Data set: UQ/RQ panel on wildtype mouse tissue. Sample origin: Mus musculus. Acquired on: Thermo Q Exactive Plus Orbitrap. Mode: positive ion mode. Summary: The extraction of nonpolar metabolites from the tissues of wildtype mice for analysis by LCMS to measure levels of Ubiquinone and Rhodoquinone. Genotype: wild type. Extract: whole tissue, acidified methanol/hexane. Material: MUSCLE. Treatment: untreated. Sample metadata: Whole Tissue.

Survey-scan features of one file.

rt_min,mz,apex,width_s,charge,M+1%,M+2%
9.70,787.599,2.9e4,2,-,-,-
9.70,926.746,2.9e4,1,-,-,-
9.70,676.449,2.8e4,2,-,-,-
9.70,900.783,2.5e4,5,-,-,-
9.70,798.662,2.4e4,1,-,-,-
9.70,890.784,2.3e4,3,-,-,-
9.70,776.555,4.2e4,5,-,-,-
9.70,782.565,3.5e4,1,-,-,-
9.70,793.558,3.0e4,1,-,-,-
9.70,816.668,2.4e4,1,-,-,-
9.70,837.629,2.3e4,2,-,-,-
9.71,761.584,4.8e4,2,-,-,-
9.71,788.518,4.7e4,1,-,-,-
9.71,810.606,3.6e4,1,1,79,-
9.71,729.559,2.5e4,2,-,-,-
9.71,653.465,2.3e4,2,-,-,-
9.71,873.733,3.1e4,5,-,-,-
9.71,820.589,2.3e4,1,-,-,-
9.71,913.736,4.5e4,2,-,-,-
9.71,606.790,2.5e4,2,-,-,-
9.71,651.451,2.5e4,1,-,-,-
9.71,912.741,4.4e4,1,-,-,-
9.71,814.650,3.7e4,3,-,-,-
9.71,648.678,2.9e4,1,1,63,-
9.71,770.609,2.3e4,2,-,-,-
9.71,757.456,2.2e4,2,-,-,-
9.71,675.677,1.9e4,1,-,-,-
9.72,632.774,4.8e4,2,1,49,23
9.72,631.781,3.3e4,2,-,-,-
9.72,923.753,2.9e4,1,-,-,-
9.72,658.697,2.7e4,2,1,65,-
9.72,784.584,2.2e4,1,-,-,-
9.72,858.677,2.1e4,1,-,-,-
9.72,657.986,2.1e4,2,-,-,-
9.72,621.750,3.1e4,2,-,-,-
9.72,623.746,3.1e4,1,-,-,-
9.72,678.691,2.2e4,2,-,-,-
9.72,624.741,2.2e4,2,-,-,-
9.72,914.787,2.2e4,1,-,-,-
9.72,879.597,2.1e4,2,-,-,-
9.72,677.692,2.0e4,1,-,-,-
9.72,691.727,2.2e4,2,1,58,-
9.72,688.721,2.0e4,2,-,-,-
9.72,636.763,2.0e4,2,-,-,-
9.72,622.752,2.7e4,2,-,-,-
9.72,920.753,2.7e4,1,-,-,-
9.72,689.725,2.4e4,2,-,-,-
9.72,613.724,2.2e4,2,-,-,-
9.73,690.728,2.1e4,2,-,-,-
9.73,793.552,2.5e4,1,-,-,-
9.73,814.664,2.8e4,2,-,-,-
9.74,871.746,2.8e4,1,-,-,-
9.74,630.621,2.8e4,2,-,-,-
9.74,759.566,2.5e4,2,-,-,-
9.74,784.586,2.2e4,6,-,-,-
9.74,879.735,2.1e4,1,-,-,-
9.74,787.593,2.5e4,1,-,-,-
9.74,632.636,2.3e4,3,-,-,-
9.75,806.446,2.5e4,5,1,56,-
9.75,732.554,3.4e4,6,-,-,-
9.75,809.586,2.9e4,7,-,-,-
9.75,855.758,2.3e4,2,-,-,-
9.75,786.604,4.8e4,9,-,-,-
9.75,810.599,3.4e4,5,-,-,-
9.75,794.569,2.9e4,4,1,43,-
9.76,834.606,4.5e4,9,-,-,-
9.76,839.545,2.4e4,1,-,-,-
9.76,944.482,2.2e4,4,1,67,-
9.76,867.705,2.2e4,1,-,-,-
9.76,898.751,1.9e4,1,-,-,-
9.76,728.561,4.0e4,9,-,-,-
9.76,789.521,1.9e4,8,-,-,-
9.76,793.564,2.2e4,5,-,-,-
9.76,763.610,2.0e4,7,-,-,-
9.77,813.695,2.2e4,2,-,-,-
9.77,703.530,2.1e4,7,-,-,-
9.77,730.571,3.4e4,8,-,-,-
9.77,813.544,3.2e4,25,-,-,-
9.78,815.558,2.6e4,13,-,-,-
9.78,844.607,1.9e4,7,-,-,-
9.78,841.572,3.2e4,15,-,-,-
9.78,839.560,2.8e4,10,-,-,-
9.78,818.590,2.0e4,18,-,-,-
9.78,766.543,2.0e4,3,-,-,-
9.79,606.554,3.4e4,15,-,-,-
9.79,816.686,2.8e4,5,-,-,-
9.79,813.683,2.0e4,15,-,-,-
9.79,816.717,2.9e4,1,-,-,-
9.81,651.536,2.0e4,9,-,-,-
9.83,629.549,2.5e4,15,-,-,-
9.83,816.718,2.4e4,1,-,-,-
9.83,803.451,2.0e4,9,-,-,-
9.84,816.693,2.3e4,1,-,-,-
9.84,941.488,2.0e4,9,-,-,-
10.02,909.546,3.1e4,5,1,58,-
10.03,771.514,4.2e4,5,-,-,-
10.04,857.759,4.5e4,1,1,60,-
10.04,701.409,3.5e4,1,1,29,-
10.04,881.759,3.3e4,1,-,-,-
10.04,883.777,3.2e4,1,-,-,-
